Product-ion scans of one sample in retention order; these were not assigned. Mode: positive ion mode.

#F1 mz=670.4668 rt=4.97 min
88.1152 (1), 105.0720 (3), 119.0848 (2), 239.2379 (3), 280.0952 (1), 385.2919 (8), 457.4397 (1), 483.3795 (1), 501.3315 (2), 501.3556 (4), 505.3575 (4), 519.3448 (3), 519.3727 (8), 625.4083 (21), 652.4976 (1), 653.4332 (10), 653.4629 (1), 670.4662 (100)

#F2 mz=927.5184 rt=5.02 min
184.0710 (1), 503.1780 (1), 503.2019 (1), 531.2208 (21), 532.2155 (1), 649.5085 (1), 650.5206 (17), 664.3979 (2), 697.5327 (1), 723.5332 (36), 840.4255 (2), 840.4667 (2), 859.4554 (7), 908.5193 (2), 908.5530 (3), 910.5267 (1), 910.5566 (3), 927.5121 (100)

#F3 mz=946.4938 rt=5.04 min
503.1861 (3), 531.2181 (62), 723.5477 (1), 761.4880 (1), 859.4586 (24), 901.3333 (2), 946.4919 (100)

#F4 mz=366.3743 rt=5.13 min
83.0833 (1), 84.0834 (1), 88.1127 (21), 127.0787 (2), 201.0463 (7), 211.1487 (1), 223.1102 (6), 279.0912 (47), 282.1779 (3), 283.1393 (2), 284.2947 (53), 296.9109 (1), 306.1535 (1), 308.1701 (2), 324.1923 (3), 349.1622 (2), 349.3088 (2), 366.3731 (100)

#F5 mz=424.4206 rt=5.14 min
59.0634 (10), 88.1143 (10), 89.0599 (12), 102.1311 (5), 133.0838 (15), 149.0224 (5), 177.1086 (13), 208.1711 (6), 228.2564 (16), 239.1483 (100), 256.3082 (13), 323.2245 (6), 325.3417 (6), 336.2034 (8), 337.2187 (8), 407.2554 (15), 407.3425 (70), 424.4227 (34)

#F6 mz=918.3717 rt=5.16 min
393.1775 (2), 431.1501 (1), 491.1837 (2), 503.1852 (21), 665.2093 (2), 783.2389 (3), 783.2863 (3), 831.3966 (1), 831.4218 (6), 856.4618 (2), 858.4862 (1), 859.4872 (1), 901.3464 (100), 902.0758 (1), 907.4930 (1), 918.3631 (9)

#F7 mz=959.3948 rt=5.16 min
59.0624 (3), 517.4721 (2), 627.1818 (4), 631.1843 (1), 872.3987 (1), 874.5227 (5), 874.5691 (1), 899.3817 (1), 901.3819 (1), 959.4056 (100)

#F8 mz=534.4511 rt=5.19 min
59.0632 (4), 88.1137 (40), 102.1277 (42), 124.1149 (4), 143.1170 (17), 144.1174 (12), 369.0109 (4), 397.0355 (14), 397.0514 (25), 401.3693 (5), 427.0855 (9), 439.1279 (23), 461.4146 (24), 499.2210 (9), 517.2098 (16), 517.3351 (4), 517.3640 (7), 534.4434 (100)

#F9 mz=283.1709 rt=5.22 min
88.1183 (27), 102.9677 (56), 114.9603 (100), 127.0908 (19), 145.0939 (3), 155.1045 (11), 162.9844 (14), 162.9947 (11), 163.0247 (20), 171.0219 (22), 196.1389 (12), 223.1020 (59), 224.0960 (8), 265.1619 (18), 283.1728 (84)

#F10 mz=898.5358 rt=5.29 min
693.4855 (1), 715.4650 (13), 839.4572 (12), 898.5297 (100)

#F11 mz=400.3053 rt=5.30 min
88.0778 (5), 88.1136 (100), 102.1362 (4), 121.0623 (4), 162.9417 (4), 183.1049 (4), 199.0733 (4), 262.2567 (5), 271.1533 (27), 300.1650 (4), 311.2923 (4), 340.3567 (92), 361.2538 (7), 370.2590 (22), 383.2818 (23), 383.3014 (9), 383.3490 (14), 400.3101 (35)

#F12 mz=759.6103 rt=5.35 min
164.0062 (2), 184.0714 (33), 519.4902 (3), 532.4670 (3), 540.4582 (2), 540.4848 (3), 596.5126 (5), 618.4580 (5), 642.4181 (2), 664.4781 (1), 699.4153 (3), 699.4987 (7), 701.4949 (1), 701.5543 (100), 701.6299 (2), 716.4307 (10), 759.6138 (13)

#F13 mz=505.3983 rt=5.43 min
59.0628 (61), 123.1151 (10), 341.0268 (8), 366.3307 (6), 414.3746 (6), 422.2263 (6), 431.3586 (6), 432.3805 (27), 432.4072 (11), 488.4848 (7), 505.4003 (100)

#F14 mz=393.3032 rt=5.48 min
57.0732 (3), 71.0869 (5), 72.0893 (2), 113.1330 (2), 114.1361 (2), 149.0229 (95), 150.0266 (100), 151.0272 (53), 167.0329 (14), 168.0367 (13), 169.0374 (11), 263.1574 (5), 280.1609 (8), 280.1781 (4), 281.1646 (9), 309.1791 (2), 349.2777 (5), 376.2598 (11)

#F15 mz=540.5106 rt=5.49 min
59.0632 (19), 88.1153 (10), 327.1924 (5), 453.3634 (8), 540.5162 (100)

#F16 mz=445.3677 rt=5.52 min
93.0719 (4), 121.0994 (4), 122.1028 (4), 139.0812 (9), 139.1130 (13), 165.0854 (5), 185.1161 (45), 186.1224 (25), 203.1266 (8), 277.2198 (7), 297.2552 (5), 298.2489 (6), 307.2856 (4), 315.2465 (6), 316.2532 (5), 417.3722 (13), 428.3832 (100), 445.3680 (85)

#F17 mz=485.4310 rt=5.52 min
59.0626 (38), 88.1097 (2), 88.1171 (2), 467.3453 (8), 485.4315 (100)

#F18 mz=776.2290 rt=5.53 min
184.0695 (6), 207.0313 (6), 223.0645 (6), 266.9956 (11), 281.0486 (21), 297.0800 (7), 341.0160 (17), 355.0671 (31), 371.1000 (29), 429.0877 (16), 445.1212 (14), 503.0981 (10), 519.1422 (4), 593.4521 (9), 717.4456 (7), 741.1797 (6), 741.2076 (6), 776.2310 (100)

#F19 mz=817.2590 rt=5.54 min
59.0624 (7), 59.0695 (8), 184.0741 (15), 431.2462 (8), 487.3127 (31), 488.3364 (6), 628.5151 (30), 628.5425 (51), 730.5023 (11), 758.3724 (15), 758.4174 (22), 800.5225 (34), 817.2484 (100)

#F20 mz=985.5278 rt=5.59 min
651.5214 (1), 695.5221 (4), 717.4718 (9), 717.5024 (1), 720.5087 (3), 841.4760 (13), 844.5097 (3), 898.5427 (2), 900.5494 (55), 902.5240 (2), 903.5589 (6), 903.5920 (1), 925.5178 (5), 941.5201 (2), 941.5502 (6), 985.5280 (100)

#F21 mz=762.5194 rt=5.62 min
184.0719 (6), 352.2829 (1), 577.5173 (100), 621.4854 (37), 704.5277 (1), 762.5195 (87)

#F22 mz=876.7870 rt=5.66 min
184.0741 (58), 367.1848 (20), 503.1873 (100), 504.1872 (17), 550.3138 (8), 550.3353 (17), 551.3371 (11), 651.5357 (9), 693.4861 (26), 695.4954 (19), 695.5295 (10), 787.4448 (18), 787.4716 (10), 788.4828 (16), 789.4479 (10), 817.4594 (26), 831.4424 (16), 874.4795 (20)

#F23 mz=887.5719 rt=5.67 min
184.0733 (6), 341.3031 (2), 396.2427 (1), 627.5345 (24), 634.2231 (2), 674.2578 (2), 702.5468 (9), 752.2955 (5), 792.3207 (2), 792.3448 (1), 869.3652 (1), 870.3712 (100), 878.5648 (50), 879.5696 (48)

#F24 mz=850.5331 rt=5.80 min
184.0739 (5), 341.3059 (2), 343.1964 (6), 385.2677 (2), 459.2163 (3), 479.1843 (3), 651.5329 (100), 695.5011 (73), 763.4553 (55), 792.5587 (9), 832.5748 (1), 847.8524 (1)

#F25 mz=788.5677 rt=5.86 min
184.0723 (1), 337.2724 (2), 354.2788 (1), 385.2725 (1), 603.5323 (22), 645.4323 (1), 647.4995 (100), 786.0045 (1)

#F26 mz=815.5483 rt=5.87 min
184.0731 (1), 341.3051 (2), 342.3095 (4), 343.3104 (2), 344.3160 (1), 627.5289 (3), 628.5313 (22), 629.5399 (18), 630.5420 (68), 672.5034 (2), 673.5135 (3), 674.5137 (26), 757.5375 (1), 757.5726 (1), 815.5452 (100)

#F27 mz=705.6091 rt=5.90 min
86.0981 (1), 124.9996 (4), 184.0732 (100), 185.0762 (39), 186.0777 (18), 687.5687 (5), 703.3306 (3)

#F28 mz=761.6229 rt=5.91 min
184.0726 (90), 185.0762 (11), 604.5363 (3), 703.5763 (100), 759.1652 (5)

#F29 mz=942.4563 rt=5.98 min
74.0973 (2), 292.0826 (1), 651.5175 (1), 651.5438 (2), 673.2667 (1), 703.5846 (1), 725.5634 (3), 751.3111 (1), 756.5779 (1), 757.6021 (7), 791.3177 (1), 841.5288 (1), 855.5555 (1), 855.5754 (2), 869.3699 (12), 884.5712 (2), 924.6254 (3), 942.4617 (100)

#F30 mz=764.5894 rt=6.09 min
184.0732 (3), 313.2744 (2), 339.2904 (3), 354.2803 (1), 579.5339 (11), 621.5100 (2), 623.5012 (100), 706.5370 (16), 762.0845 (1)

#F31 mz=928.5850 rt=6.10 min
723.5341 (1), 745.5163 (14), 869.5015 (14), 925.6127 (1), 928.5803 (100)

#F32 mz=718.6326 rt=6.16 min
86.0974 (1), 125.0003 (3), 184.0733 (100), 185.0762 (21), 700.5813 (5), 716.2990 (2)

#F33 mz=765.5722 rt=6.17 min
313.2730 (1), 314.2766 (1), 579.5325 (1), 580.5379 (10), 622.5127 (2), 623.5029 (16), 624.5051 (100), 763.0820 (1)

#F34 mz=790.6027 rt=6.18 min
184.0736 (3), 339.2907 (1), 605.5483 (7), 649.5183 (100), 732.5522 (20)

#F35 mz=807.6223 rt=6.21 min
86.0982 (4), 125.0001 (11), 166.0626 (2), 184.0728 (100), 184.8567 (4), 184.9622 (5), 185.0751 (37), 496.3391 (3), 497.3419 (4), 551.3326 (2), 624.5055 (3), 804.9954 (22)

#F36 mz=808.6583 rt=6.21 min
86.0978 (3), 125.0001 (7), 184.0727 (100), 185.0756 (51), 186.0774 (26), 805.9941 (16)

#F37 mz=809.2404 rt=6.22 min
125.0002 (3), 184.0735 (100), 185.0767 (30), 186.0774 (16), 806.9959 (3)

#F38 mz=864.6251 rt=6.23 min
184.0732 (10), 679.5617 (3), 723.5314 (12), 765.5228 (1), 806.5665 (100), 864.6135 (21)

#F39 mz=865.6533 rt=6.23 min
184.0733 (10), 185.0772 (1), 623.5002 (4), 680.5673 (3), 724.5367 (12), 764.5195 (5), 806.5659 (8), 807.5700 (100)

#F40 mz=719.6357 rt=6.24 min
86.0974 (1), 125.0003 (4), 184.0730 (100), 185.0762 (38), 186.0775 (16), 701.5845 (7), 717.3033 (4)

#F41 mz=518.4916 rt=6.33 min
123.1180 (2), 250.2519 (9), 256.2606 (2), 262.2524 (100), 280.2619 (14), 427.3742 (1), 444.3781 (3), 445.3877 (31), 488.4798 (3), 500.4785 (12), 516.8267 (2)

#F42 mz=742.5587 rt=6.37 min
313.2731 (4), 314.2774 (5), 315.2807 (3), 599.5030 (9), 600.5043 (15), 601.5101 (100), 627.5355 (4)

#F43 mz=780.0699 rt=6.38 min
146.9829 (7), 184.0734 (71), 185.0781 (8), 385.2727 (6), 575.4825 (7), 575.5092 (11), 597.4828 (60), 637.5155 (6), 638.5087 (8), 638.5273 (17), 721.4771 (82), 721.5599 (7), 721.5858 (12), 733.5456 (6), 754.5351 (15), 758.5621 (100), 759.5685 (97), 760.5676 (49)

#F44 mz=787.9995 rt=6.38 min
184.0743 (100), 185.0773 (38), 186.0714 (18), 603.4961 (7), 603.5233 (41), 646.4770 (9), 646.5097 (14), 646.5530 (12), 647.5059 (26), 649.5277 (7), 743.5587 (10), 758.5720 (23), 766.5507 (9), 767.5250 (8), 770.4770 (10), 782.5513 (13), 783.5486 (13), 787.9969 (15)

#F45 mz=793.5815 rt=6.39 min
184.0739 (3), 606.5511 (2), 607.5604 (1), 608.5590 (5), 624.5077 (2), 649.5216 (2), 650.5193 (20), 651.5208 (22), 652.5287 (100), 735.5762 (1), 758.5709 (4), 780.5505 (3), 782.5682 (3)

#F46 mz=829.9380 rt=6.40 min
184.0728 (25), 601.5239 (9), 621.4901 (7), 624.4958 (8), 645.4816 (18), 646.4882 (100), 688.5401 (15), 770.4772 (91), 784.5682 (7), 804.5447 (10), 805.5346 (14), 806.5681 (10), 808.5859 (45), 809.5455 (8), 809.5760 (9), 809.6013 (27), 810.5792 (9), 810.6117 (7)

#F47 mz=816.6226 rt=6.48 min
184.0729 (3), 354.2790 (1), 365.3056 (1), 631.5618 (2), 673.3810 (1), 675.5331 (100), 758.5687 (21)

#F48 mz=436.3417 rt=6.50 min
71.0848 (3), 113.1298 (2), 127.0869 (1), 149.0239 (75), 167.0320 (11), 249.1599 (2), 261.1523 (5), 279.1581 (8), 311.1633 (3), 321.2132 (2), 353.1709 (2), 353.1998 (4), 367.1935 (3), 368.1966 (2), 376.2531 (3), 385.7783 (4), 391.2854 (66), 436.3411 (100)

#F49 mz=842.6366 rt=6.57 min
184.0734 (12), 657.5752 (5), 659.4996 (4), 701.5455 (20), 783.4922 (5), 784.5836 (100)

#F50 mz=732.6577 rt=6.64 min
86.0981 (2), 125.0005 (5), 184.0735 (100), 185.0765 (30), 714.5972 (9), 730.2688 (5)

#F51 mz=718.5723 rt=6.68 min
184.0727 (21), 185.0753 (2), 577.5178 (57), 603.5303 (1), 716.2722 (1), 718.5679 (100)

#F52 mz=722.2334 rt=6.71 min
184.0732 (86), 184.0895 (14), 185.0693 (20), 185.0771 (22), 364.2452 (29), 579.5122 (52), 579.5334 (8), 580.5231 (100), 581.4816 (12), 581.5158 (72), 581.5479 (92), 607.5615 (33), 692.5398 (26)

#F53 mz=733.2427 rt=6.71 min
86.0975 (1), 125.0006 (4), 184.0734 (100), 185.0770 (17), 186.0780 (5), 656.5214 (1), 715.6019 (4), 731.2822 (2)

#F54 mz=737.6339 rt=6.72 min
125.0005 (4), 184.0735 (100), 185.0764 (50), 186.0781 (40), 187.0806 (6), 735.2186 (9)

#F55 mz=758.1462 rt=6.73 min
124.9999 (3), 146.9823 (2), 184.0733 (100), 185.0755 (5), 574.4927 (5), 575.4871 (3), 698.4719 (8), 699.4775 (6), 734.5683 (8), 739.6196 (2), 756.2244 (1), 756.5507 (8)

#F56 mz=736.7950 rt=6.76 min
86.0977 (2), 124.9999 (6), 184.0728 (100), 185.0758 (52), 186.0773 (26), 497.3435 (2), 498.3464 (2), 734.2249 (9)

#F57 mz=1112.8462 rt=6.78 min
184.0658 (8), 184.0779 (12), 575.5314 (11), 697.4730 (8), 734.5641 (86), 735.5632 (52), 735.5949 (18), 756.5229 (6), 756.5633 (71), 760.5916 (62), 760.6266 (12), 761.5848 (32), 792.5510 (4), 834.5693 (11), 834.6072 (51), 834.6418 (21), 835.6146 (17), 1112.8480 (100)

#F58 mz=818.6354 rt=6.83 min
184.0735 (13), 633.5820 (6), 677.5482 (22), 760.5840 (100)

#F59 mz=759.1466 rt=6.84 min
86.0990 (2), 124.9987 (5), 184.0719 (100), 185.0759 (15), 577.4981 (3), 577.5210 (13), 734.5665 (14), 735.5525 (4), 735.5716 (3), 756.5524 (13), 757.1410 (3), 757.5685 (9)

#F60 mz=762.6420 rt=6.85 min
86.0982 (2), 124.9998 (6), 184.0725 (100), 185.0754 (49), 186.0769 (25), 378.2737 (4), 385.2736 (7), 760.1473 (11)

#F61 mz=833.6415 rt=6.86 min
184.0721 (100), 184.0933 (6), 267.2686 (6), 341.3087 (11), 354.2758 (8), 507.3557 (11), 551.3345 (16), 649.4686 (9), 650.5350 (10), 651.5314 (87), 652.5389 (22), 653.2133 (19), 653.5560 (7), 734.5662 (9), 760.5826 (32), 788.4539 (10), 788.5060 (7), 789.4211 (21)

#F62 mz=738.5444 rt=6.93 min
184.0736 (4), 185.0762 (2), 186.0780 (2), 203.1787 (1), 280.2972 (1), 293.2841 (1), 361.2737 (17), 378.2769 (11), 452.3150 (1), 484.2835 (2), 597.5219 (7), 623.5017 (1), 720.5380 (1), 738.5521 (100)

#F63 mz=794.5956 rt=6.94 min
651.5325 (10), 652.5364 (18), 653.5398 (100)

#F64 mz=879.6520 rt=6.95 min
184.0731 (37), 185.0759 (4), 651.5336 (97), 652.5336 (4), 792.5531 (100), 821.5856 (2), 834.5970 (4)

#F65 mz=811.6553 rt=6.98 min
86.0975 (3), 125.0001 (9), 184.0730 (100), 185.0755 (39), 524.3693 (3), 525.3752 (3), 809.0131 (16)

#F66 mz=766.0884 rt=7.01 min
184.0729 (72), 185.0730 (8), 187.0676 (8), 378.2704 (6), 421.2578 (9), 579.5196 (11), 580.5278 (46), 581.5608 (15), 603.5252 (15), 624.4952 (34), 624.5198 (83), 624.5456 (15), 625.5231 (100), 627.5228 (12), 651.5424 (26), 651.5625 (24), 748.5759 (13), 749.5076 (6)

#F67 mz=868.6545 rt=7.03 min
184.0727 (10), 683.5974 (2), 810.5993 (100), 868.6490 (22)

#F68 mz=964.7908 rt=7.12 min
184.0722 (15), 185.0759 (2), 413.2637 (20), 574.5154 (100), 964.7922 (39)

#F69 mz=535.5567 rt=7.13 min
252.2686 (9), 253.2709 (8), 264.2689 (93), 265.2718 (100), 270.2807 (2), 271.2818 (2), 282.2781 (13), 283.2821 (13), 505.5175 (8), 517.5150 (29), 533.8258 (2)

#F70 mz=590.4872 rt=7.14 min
88.1136 (1), 89.0574 (1), 123.1128 (1), 262.2477 (1), 441.3114 (1), 489.4800 (1), 517.4926 (4), 572.5467 (4), 573.4014 (4), 590.4925 (100)

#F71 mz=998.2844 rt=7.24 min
207.0356 (1), 221.0851 (1), 223.0630 (1), 267.0026 (2), 281.0506 (5), 341.0177 (6), 355.0696 (14), 371.1023 (14), 429.0880 (11), 445.1203 (10), 503.1083 (7), 519.1405 (2), 593.1583 (1), 725.1774 (1), 741.2018 (1), 963.2534 (9), 981.5945 (1), 998.2880 (100)

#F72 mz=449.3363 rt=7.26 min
59.0634 (66), 279.1360 (2), 368.3442 (1), 449.3380 (100)

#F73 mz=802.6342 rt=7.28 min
184.0728 (17), 385.2727 (6), 418.3050 (2), 661.5453 (3), 744.5875 (100), 759.5261 (4), 802.6299 (35)

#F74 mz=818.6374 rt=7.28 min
184.0732 (20), 633.5778 (5), 677.5380 (2), 715.4527 (2), 758.4953 (15), 759.5114 (1), 759.6406 (1), 760.5823 (100)

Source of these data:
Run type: pooled QC
Project: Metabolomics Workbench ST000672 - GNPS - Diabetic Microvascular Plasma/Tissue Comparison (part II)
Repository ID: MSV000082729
